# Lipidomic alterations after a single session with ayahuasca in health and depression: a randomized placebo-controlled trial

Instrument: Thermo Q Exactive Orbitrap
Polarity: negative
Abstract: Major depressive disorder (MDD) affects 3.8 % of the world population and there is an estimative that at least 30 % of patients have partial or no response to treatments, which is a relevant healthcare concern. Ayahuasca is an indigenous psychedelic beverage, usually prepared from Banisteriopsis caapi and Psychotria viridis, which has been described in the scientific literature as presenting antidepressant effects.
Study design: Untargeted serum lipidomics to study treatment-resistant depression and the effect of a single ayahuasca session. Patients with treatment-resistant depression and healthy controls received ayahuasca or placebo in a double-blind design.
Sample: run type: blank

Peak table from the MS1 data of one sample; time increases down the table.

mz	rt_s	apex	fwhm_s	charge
251.1481	442	7.3e4	28	-
684.5971	443	7.1e4	5	-
465.3350	444	1.2e5	4	-
237.9505	444	8.9e4	114	-
225.1495	444	6.6e4	6	-
149.0094	444	6.6e4	10	-
217.0877	445	1.2e5	35	-
149.0606	445	8.7e4	24	-
391.3164	445	8.3e4	9	-
550.8394	445	6.7e4	5	-
214.1893	445	6.7e4	12	-
298.2468	445	6.2e4	10	-
285.2073	446	1.0e5	26	-
418.9131	446	8.7e4	58	-
229.1078	446	8.3e4	7	-
274.9619	446	6.4e4	5	-
492.2467	447	1.5e5	13	-
136.8630	447	1.0e5	10	-
423.3845	447	9.6e4	18	-
227.0925	447	8.8e4	17	-
614.9843	447	8.6e4	27	-
136.0165	447	6.8e4	6	-
173.0454	447	6.7e4	30	-
417.2989	447	3.5e5	3	-
216.9943	447	2.4e5	47	-
490.2496	447	2.3e5	10	-
229.1443	447	1.1e5	40	-
431.2285	447	1.0e5	27	-
497.3150	447	8.8e4	11	-
341.1964	447	7.6e4	16	-
572.8042	447	7.3e4	5	-
471.2815	448	2.5e5	11	-
513.3023	448	2.0e5	7	-
400.3065	448	1.3e5	7	-
104.3320	448	1.1e5	8	-
246.9942	448	1.1e5	50	-
183.0330	448	9.0e4	7	-
294.1791	448	7.8e4	6	-
281.9739	448	7.1e4	7	-
299.1862	448	6.4e4	13	-
141.0225	449	2.5e5	26	-
445.2564	449	1.6e5	9	-
531.2841	449	1.2e5	8	-
127.0764	449	1.1e5	39	-
510.3282	449	1.1e5	7	-
452.0728	449	1.0e5	10	-
425.0530	449	9.5e4	4	-
171.0663	449	8.9e4	35	-
161.0455	449	7.1e4	32	-
185.0275	449	6.9e4	7	-
132.8678	450	3.2e5	19	-
417.5448	450	1.2e5	4	-
259.1188	450	9.2e4	23	-
515.3002	450	9.2e4	6	-
483.3100	450	8.1e4	4	-
211.9313	450	7.9e4	9	-
223.0279	450	7.6e4	13	-
300.2625	450	7.5e4	7	-
371.1704	450	7.0e4	16	-
319.0337	450	6.8e4	20	-
282.2520	450	6.5e4	9	-
491.2442	450	3.8e5	12	-
417.0906	450	1.3e5	7	-
118.0411	450	9.7e4	66	-
169.0169	450	8.7e4	55	-
569.2225	450	8.5e4	21	-
186.1135	451	1.1e5	6	-
231.0873	451	1.0e5	17	-
211.0976	451	7.0e4	7	-
216.9167	452	1.1e5	18	-
276.9313	452	9.9e4	8	-
365.0314	452	8.5e4	18	-
253.1443	452	8.0e4	12	-
165.0192	452	7.0e4	15	-
219.9990	452	6.1e4	6	-
301.0777	452	6.1e4	13	-
116.0798	453	9.4e4	198	-
184.0978	453	7.4e4	6	-
141.0111	453	2.5e5	8	-
142.0121	453	8.4e4	24	-
345.1550	453	7.0e4	4	-
274.9622	453	6.4e4	16	-
146.9708	454	8.8e4	16	-
142.9098	454	8.2e4	34	-
233.9785	454	8.2e4	26	-
301.1657	454	7.7e4	26	-
412.9503	454	7.4e4	8	-
141.0221	455	2.3e5	27	-
285.1346	455	6.9e4	6	-
157.9940	456	7.4e4	11	-
136.0166	456	6.5e4	5	-
234.9757	456	9.2e4	52	-
256.9579	456	7.4e4	14	-
197.9631	457	1.3e5	21	-
141.0244	457	9.0e4	6	-
127.9965	457	6.9e4	7	-
532.9812	457	6.4e4	14	-
213.1134	457	6.4e4	21	-
241.1808	458	1.1e5	57	-
229.1079	458	7.7e4	7	-
316.9248	458	6.9e4	11	-
136.8630	458	6.5e4	14	-
301.0775	458	6.4e4	6	-
146.9720	458	1.4e5	16	-
469.8851	458	1.0e5	24	-
221.9992	458	7.2e4	5	-
376.8912	459	6.1e4	5	-
334.9925	459	6.0e4	12	-
365.8884	460	9.0e4	32	-
364.9280	460	8.7e4	10	-
396.9828	460	7.8e4	28	-
122.0248	460	6.8e4	14	-
254.9067	460	6.6e4	19	-
146.9598	461	1.2e5	29	-
230.0280	461	6.5e4	20	-
393.1710	461	9.6e4	16	-
442.8662	461	9.0e4	24	-
347.8781	461	6.7e4	13	-
407.1870	461	6.3e4	4	-
147.9629	462	1.5e5	24	-
385.9705	462	9.4e4	27	-
123.0564	462	7.3e4	13	-
412.8737	462	6.5e4	10	-
372.8656	463	7.7e4	18	-
194.9279	463	6.2e4	16	-
430.8352	464	1.2e5	19	-
140.9733	464	1.2e5	12	-
512.8383	464	8.1e4	13	-
336.8937	464	8.0e4	24	-
213.0154	464	7.5e4	7	-
225.1495	464	6.6e4	13	-
475.2543	464	6.2e4	10	-
141.0111	465	2.3e5	15	-
141.0615	465	1.2e5	39	-
215.1652	465	7.0e4	13	-
227.0924	465	6.4e4	10	-
155.1077	466	9.9e4	64	-
332.8837	466	9.0e4	16	-
371.1704	466	8.0e4	15	-
350.8501	466	6.4e4	13	-
375.8942	467	1.2e5	30	-
418.9129	467	8.8e4	19	-
211.9312	467	6.9e4	8	-
175.0975	467	6.6e4	13	-
381.0329	467	6.5e4	10	-
347.1712	467	9.8e4	12	-
325.3113	467	7.8e4	15	-
301.0109	467	7.2e4	6	-
209.9690	468	3.9e5	32	-
186.1135	468	8.3e4	14	-
331.1397	469	1.1e5	28	-
396.1464	469	9.7e4	15	-
433.9552	469	8.7e4	23	-
165.0408	469	8.6e4	30	-
182.9886	469	6.8e4	22	-
641.3875	470	1.5e5	7	-
125.0431	470	9.1e4	31	-
415.2335	470	8.8e4	13	-
253.1444	470	7.9e4	8	-
424.8562	470	7.9e4	6	-
389.1817	470	7.4e4	17	-
301.1292	470	6.8e4	7	-
512.8381	470	6.8e4	9	-
534.8213	470	6.6e4	9	-
141.0920	470	1.2e5	11	-
403.1968	470	8.9e4	17	-
127.9965	470	6.5e4	7	-
225.1132	471	1.1e5	37	-
122.0328	471	9.4e4	149	-
356.9764	472	7.6e4	8	-
276.9430	473	8.3e4	21	-
375.2026	473	8.0e4	10	-
251.1481	473	7.6e4	13	-
223.0280	473	6.5e4	7	-
202.0294	473	1.3e5	3	-
316.9246	473	1.0e5	7	-
597.2558	473	6.9e4	8	-
141.0111	474	2.4e5	13	-
153.0921	474	9.1e4	20	-
548.3137	474	8.9e4	7	-
241.0565	474	6.7e4	8	-
333.1554	475	7.4e4	8	-
145.0869	475	1.1e5	67	-
187.1339	475	1.0e5	16	-
375.1660	475	1.0e5	27	-
241.1445	475	9.7e4	25	-
173.0455	476	9.2e4	9	-
408.8691	476	8.9e4	9	-
372.8652	476	8.9e4	4	-
378.0591	476	8.7e4	13	-
319.0335	476	8.2e4	16	-
256.9581	476	7.5e4	8	-
467.2862	477	2.1e5	14	-
470.2602	477	1.1e5	25	-
301.1654	477	1.1e5	7	-
129.0193	477	1.1e5	26	-
139.0765	477	8.5e4	5	-
463.2925	477	6.9e4	13	-
312.8989	478	1.9e5	32	-
452.0728	478	1.1e5	18	-
287.0445	478	9.6e4	17	-
229.1442	478	9.1e4	12	-
816.5762	478	8.8e4	15	-
182.9885	478	8.7e4	10	-
327.2540	478	8.7e4	21	-
200.9452	478	8.4e4	7	-
508.8130	478	7.9e4	4	-
195.0854	478	7.3e4	7	-
490.8718	478	6.8e4	6	-
352.9489	478	9.2e4	31	-
459.2611	478	9.1e4	15	-
142.0120	478	8.7e4	13	-
234.9758	478	7.2e4	7	-
330.9470	478	6.9e4	29	-
223.0279	478	6.7e4	7	-
172.1060	478	6.1e4	19	-
149.0607	479	1.1e5	35	-
685.6002	479	1.1e5	13	-
178.1237	479	1.0e5	20	-
255.9606	479	9.8e4	30	-
625.2368	479	9.5e4	11	-
257.2396	480	1.0e5	22	-
403.2332	480	7.7e4	8	-
396.1458	480	6.8e4	7	-
397.3317	481	1.1e5	11	-
275.0263	481	1.1e5	7	-
443.2281	481	7.2e4	8	-
624.2361	481	1.7e5	27	-
345.1554	481	1.1e5	19	-
171.0662	481	9.2e4	13	-
224.0232	481	8.8e4	41	-
354.0136	481	7.5e4	7	-
817.5789	481	7.2e4	14	-
588.3074	481	6.8e4	9	-
180.0666	482	1.9e5	10	-
343.1759	482	1.3e5	21	-
271.1189	482	1.2e5	30	-
217.1080	482	9.8e4	38	-
213.1133	482	7.8e4	8	-
141.0234	483	2.2e5	7	-
778.5873	483	1.6e5	8	-
361.1867	483	1.2e5	7	-
168.0301	483	1.1e5	22	-
221.0666	483	1.1e5	42	-
382.0125	483	1.1e5	11	-
291.0074	483	8.0e4	5	-
431.0300	483	7.8e4	10	-
379.2521	484	2.0e5	51	-
217.0138	484	1.9e5	9	-
569.2227	484	1.2e5	21	-
341.1962	484	1.1e5	17	-
225.1133	484	1.1e5	7	-
415.2329	484	1.1e5	19	-
389.1819	484	1.1e5	15	-
331.1763	484	1.0e5	33	-
301.0777	484	9.9e4	13	-
461.2773	484	8.9e4	6	-
496.8895	484	7.9e4	4	-
659.5501	484	3.7e5	19	1
567.2245	484	2.7e5	31	-
241.1446	484	1.1e5	12	-
298.2468	484	8.4e4	4	-
371.1705	484	7.5e4	14	-
243.1602	485	1.5e5	9	-
213.0153	485	1.3e5	15	-
435.8604	485	1.0e5	25	-
299.1865	485	9.0e4	8	-
466.5801	485	7.5e4	5	-
407.1862	485	7.5e4	6	-
843.5928	486	2.6e5	32	-
522.2385	486	2.2e5	73	-
187.1340	486	1.1e5	13	-
282.9712	486	9.5e4	7	-
245.1031	486	8.3e4	9	-
548.2577	487	3.2e5	38	1
300.2627	487	1.6e5	21	-
487.2095	487	1.2e5	9	-
598.2196	487	9.4e4	9	-
259.1552	487	8.9e4	37	-
465.2340	487	8.0e4	5	-
173.0818	487	1.5e5	30	-
465.2534	487	1.5e5	13	-
257.2397	487	1.4e5	28	-
239.1288	487	1.4e5	10	-
425.0540	487	1.1e5	10	-
430.8354	487	1.1e5	6	-
137.0246	487	9.0e4	85	-
375.2027	487	8.7e4	11	-
285.2073	487	8.7e4	37	-
403.1967	487	8.4e4	8	-
116.6989	487	6.3e4	5	-
216.9917	488	2.3e5	8	-
485.2135	488	1.3e5	4	-
186.1136	489	1.4e5	25	-
116.0798	489	1.2e5	24	-
437.0253	489	1.2e5	10	-
100.9336	489	1.1e5	14	-
188.0352	489	9.0e4	9	-
459.2619	489	8.7e4	7	-
131.0614	489	7.5e4	8	-
224.9929	489	7.0e4	4	-
466.4333	489	1.7e5	25	-
192.1394	489	1.5e5	21	-
276.9430	489	1.2e5	22	-
163.0400	489	1.1e5	30	-
229.1444	489	1.0e5	27	-
375.1662	490	1.2e5	7	-
168.0301	490	1.0e5	10	-
418.9679	490	1.0e5	5	-
393.1707	490	9.6e4	7	-
298.1565	491	1.5e5	16	-
280.2364	491	1.5e5	27	-
763.5873	491	1.4e5	18	-
327.2539	491	1.3e5	18	-
397.3314	491	1.2e5	6	-
184.0979	491	8.9e4	8	-
275.1499	491	8.7e4	7	-
199.0976	492	2.1e5	26	-
509.3576	492	1.7e5	9	-
474.8533	492	1.4e5	28	-
158.9889	492	1.1e5	19	-
145.0870	492	1.1e5	7	-
213.1135	492	1.0e5	4	-
403.2331	492	9.6e4	8	-
433.2090	492	8.7e4	9	-
377.0034	493	1.4e5	14	-
201.0769	493	1.4e5	23	-
625.2365	493	1.1e5	11	-
597.2562	493	1.1e5	5	-
449.0987	493	1.5e5	10	-
599.2151	493	1.3e5	27	-
565.2676	493	1.2e5	11	-
209.9342	493	1.0e5	5	-
287.0448	493	9.0e4	11	-
216.9915	494	2.8e5	7	-
294.1793	494	1.3e5	10	-
441.0177	494	1.0e5	10	-
492.2466	495	3.6e5	26	-
778.5864	495	2.7e5	10	-
717.4622	495	1.8e5	10	-
466.2651	495	1.6e5	7	-
816.5755	495	1.5e5	17	-
243.1601	495	1.4e5	13	-
621.2620	495	1.2e5	5	-
732.4809	495	7.8e4	7	-
141.0110	495	3.1e5	43	-
407.2649	495	2.4e5	31	-
300.0808	495	2.0e5	7	-
313.2384	495	1.4e5	11	-
259.1551	495	9.0e4	6	-
336.9522	495	8.7e4	9	-
516.3009	496	2.2e5	7	-
248.0799	496	2.1e5	18	-
141.0616	496	1.4e5	23	-
495.3174	496	1.3e5	12	-
122.0329	496	1.2e5	12	-
298.2467	496	1.1e5	7	-
345.2283	496	1.1e5	5	-
155.1078	496	8.5e4	10	-
413.2207	496	8.4e4	6	-
217.0132	497	2.3e5	8	-
466.0424	497	1.4e5	12	-
217.1081	497	1.1e5	8	-
431.0298	497	1.1e5	4	-
371.8683	497	1.0e5	5	-
231.0874	497	8.9e4	7	-
621.2076	498	1.8e5	31	-
271.1189	498	1.7e5	12	-
359.2080	498	1.5e5	18	-
255.9489	498	1.3e5	8	-
173.0454	498	8.7e4	15	-
127.0400	498	1.7e5	34	-
517.3017	498	1.7e5	5	-
209.0043	498	1.3e5	15	-
100.9336	498	1.1e5	12	-
127.0765	498	1.1e5	4	-
599.2148	498	1.1e5	4	-
592.3208	498	9.9e4	4	-
273.1345	499	2.0e5	37	-
126.9050	499	1.9e5	26	-
391.2894	499	1.1e5	4	-
149.0094	499	1.0e5	19	-
381.3376	500	2.8e5	30	-
241.1809	500	1.3e5	16	-
466.3372	500	3.4e5	18	-
351.2206	500	2.2e5	32	-
688.3640	500	1.7e5	5	-
438.2776	500	1.7e5	18	-
243.1237	500	1.5e5	39	-
357.1917	500	1.4e5	37	-
358.9455	500	1.3e5	4	-
251.1482	500	1.1e5	17	-
333.1553	500	1.1e5	21	-
140.9127	500	9.3e4	9	-
246.9939	500	9.1e4	8	-
465.5817	501	2.9e5	19	1
141.0122	501	2.8e5	7	-
113.0608	501	1.7e5	34	-
213.0154	501	1.6e5	12	-
173.1182	501	1.4e5	14	-
